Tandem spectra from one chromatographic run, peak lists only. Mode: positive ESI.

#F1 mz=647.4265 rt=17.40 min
123.122:26% / 159.144:34% / 226.949:36% / 227.946:31% / 242.921:27% / 258.746:36% / 339.309:27% / 370.406:33% / 380.669:37% / 382.181:28% / 385.668:30% / 396.207:37% / 404.493:33% / 405.402:26% / 438.237:33% / 476.361:30% / 490.910:29% / 496.677:30% / 516.038:28% / 525.786:30% / 559.145:26% / 572.472:28% / 578.100:37% / 582.795:33% / 593.816:31% / 604.485:27% / 610.794:27% / 612.404:49% / 632.399:33% / 644.513:23% / 645.409:21% / 645.517:29% / 647.432:100%

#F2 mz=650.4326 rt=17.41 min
171.143:4% / 173.080:4% / 217.104:4% / 226.952:6% / 240.899:4% / 242.849:4% / 299.255:3% / 356.958:3% / 357.150:4% / 396.223:6% / 397.216:6% / 398.221:4% / 407.914:5% / 416.213:3% / 420.218:4% / 430.121:3% / 438.228:6% / 446.938:4% / 447.912:6% / 484.260:3% / 515.074:5% / 516.815:4% / 517.317:4% / 523.820:3% / 531.285:3% / 586.977:5% / 607.586:3% / 608.440:3% / 613.369:4% / 613.660:3% / 613.872:4% / 634.482:3% / 647.429:21% / 648.414:7% / 648.430:3% / 650.437:100%

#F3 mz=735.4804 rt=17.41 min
141.002:6% / 161.020:7% / 167.108:8% / 226.958:6% / 272.301:9% / 279.182:7% / 306.947:6% / 378.888:7% / 391.757:6% / 430.912:10% / 437.200:6% / 477.277:6% / 499.164:5% / 514.320:7% / 524.873:6% / 575.509:6% / 616.547:5% / 627.104:7% / 633.405:5% / 634.883:6% / 650.420:5% / 693.017:7% / 730.077:7% / 732.632:7% / 735.486:100%

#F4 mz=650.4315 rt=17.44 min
117.086:6% / 186.059:5% / 217.106:5% / 218.923:4% / 227.955:5% / 235.090:4% / 242.923:5% / 245.224:5% / 256.229:6% / 272.209:5% / 278.189:5% / 295.965:4% / 327.235:4% / 364.940:4% / 379.904:8% / 380.133:5% / 380.917:4% / 395.255:4% / 430.908:4% / 438.218:8% / 447.940:4% / 521.459:5% / 541.903:6% / 543.076:5% / 546.421:4% / 570.901:5% / 603.320:6% / 609.004:4% / 610.990:4% / 625.515:4% / 626.446:4% / 646.582:5% / 647.438:18% / 648.151:5% / 648.431:11% / 650.435:100%

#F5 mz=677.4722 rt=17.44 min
131.082:5% / 158.961:5% / 181.947:5% / 260.882:5% / 265.957:4% / 404.821:4% / 422.216:4% / 430.893:4% / 437.337:5% / 439.246:5% / 451.227:5% / 452.226:4% / 454.298:5% / 470.928:4% / 472.887:6% / 474.945:4% / 493.289:5% / 510.414:5% / 548.493:5% / 581.334:4% / 583.395:5% / 593.131:5% / 607.968:4% / 615.747:4% / 642.564:4% / 656.458:4% / 664.257:4% / 674.551:5% / 675.471:4% / 675.875:5% / 677.477:100%

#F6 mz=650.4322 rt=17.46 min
95.093:5% / 120.884:4% / 194.904:5% / 217.095:6% / 223.169:7% / 226.950:8% / 310.907:6% / 315.105:6% / 342.325:5% / 350.117:6% / 356.259:5% / 362.921:4% / 391.915:5% / 420.214:5% / 438.224:12% / 440.215:8% / 442.276:5% / 446.893:6% / 485.286:6% / 522.714:5% / 549.506:6% / 550.827:5% / 555.724:5% / 570.198:5% / 582.415:5% / 589.367:5% / 607.321:5% / 619.220:6% / 626.347:6% / 631.463:6% / 647.429:27% / 647.838:6% / 648.429:24% / 648.568:5% / 648.929:5% / 650.440:100%

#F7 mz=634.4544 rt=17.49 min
158.938:14% / 158.963:28% / 226.951:25% / 265.964:17% / 279.159:12% / 306.261:13% / 362.929:19% / 377.248:12% / 377.321:14% / 399.258:12% / 430.889:10% / 430.916:44% / 495.870:12% / 497.005:22% / 498.902:12% / 548.941:14% / 566.354:13% / 566.906:12% / 569.043:12% / 577.382:12% / 589.483:14% / 596.136:16% / 598.880:13% / 609.580:16% / 630.466:9% / 631.431:8% / 632.119:11% / 632.560:8% / 634.455:100%

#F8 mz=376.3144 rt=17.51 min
159.845:8% / 192.955:6% / 264.932:8% / 268.890:6% / 270.832:8% / 281.121:7% / 289.177:6% / 300.023:6% / 333.239:6% / 342.060:7% / 357.075:7% / 371.214:8% / 373.676:6% / 376.318:100%

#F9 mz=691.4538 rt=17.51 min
138.946:7% / 173.075:8% / 200.949:9% / 226.952:6% / 252.104:6% / 257.186:6% / 273.182:7% / 281.074:6% / 299.255:7% / 312.879:6% / 320.868:6% / 328.298:6% / 385.378:7% / 392.313:6% / 417.904:6% / 421.897:6% / 502.960:5% / 532.337:6% / 549.503:8% / 550.487:10% / 551.501:25% / 551.597:7% / 552.512:12% / 553.525:6% / 559.013:6% / 565.431:6% / 585.681:6% / 638.183:5% / 645.489:5% / 650.441:16% / 651.440:6% / 656.407:6% / 688.583:7% / 689.249:6% / 689.541:7% / 691.459:100%

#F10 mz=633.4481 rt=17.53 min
158.963:9% / 162.994:7% / 221.155:7% / 226.948:15% / 229.957:8% / 232.970:8% / 233.974:7% / 251.182:8% / 272.912:7% / 276.254:8% / 279.152:7% / 289.241:9% / 294.235:8% / 313.298:10% / 362.935:14% / 371.152:8% / 375.112:9% / 376.306:13% / 417.196:7% / 420.875:7% / 430.924:8% / 442.309:7% / 485.908:7% / 498.185:9% / 502.749:11% / 509.192:9% / 523.287:7% / 543.326:8% / 563.355:7% / 566.875:7% / 580.758:7% / 584.462:10% / 617.398:7% / 621.638:7% / 630.457:13% / 633.451:100%

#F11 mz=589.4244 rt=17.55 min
140.955:5% / 173.082:12% / 184.896:4% / 225.793:4% / 275.166:5% / 290.831:5% / 293.069:5% / 315.281:5% / 376.308:4% / 430.918:5% / 431.203:7% / 451.253:4% / 495.497:4% / 516.258:4% / 525.333:4% / 529.433:5% / 545.407:4% / 545.472:6% / 554.499:5% / 569.460:4% / 586.405:3% / 587.421:4% / 587.464:4% / 587.560:4% / 589.425:100%

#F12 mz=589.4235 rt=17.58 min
173.079:6% / 214.131:4% / 232.187:5% / 303.248:4% / 303.973:4% / 354.930:4% / 375.980:4% / 388.863:5% / 408.815:4% / 442.878:4% / 455.329:4% / 456.842:5% / 457.272:3% / 460.453:4% / 476.477:3% / 507.146:4% / 543.378:3% / 549.790:4% / 554.870:4% / 555.864:3% / 569.522:4% / 574.668:4% / 586.473:4% / 586.572:4% / 587.319:3% / 587.380:8% / 587.424:7% / 589.426:100%

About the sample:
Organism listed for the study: Microbial and fungal isolates from lichen
Acquired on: maXis
Material: agar culture extract
Data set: Lichen isolates
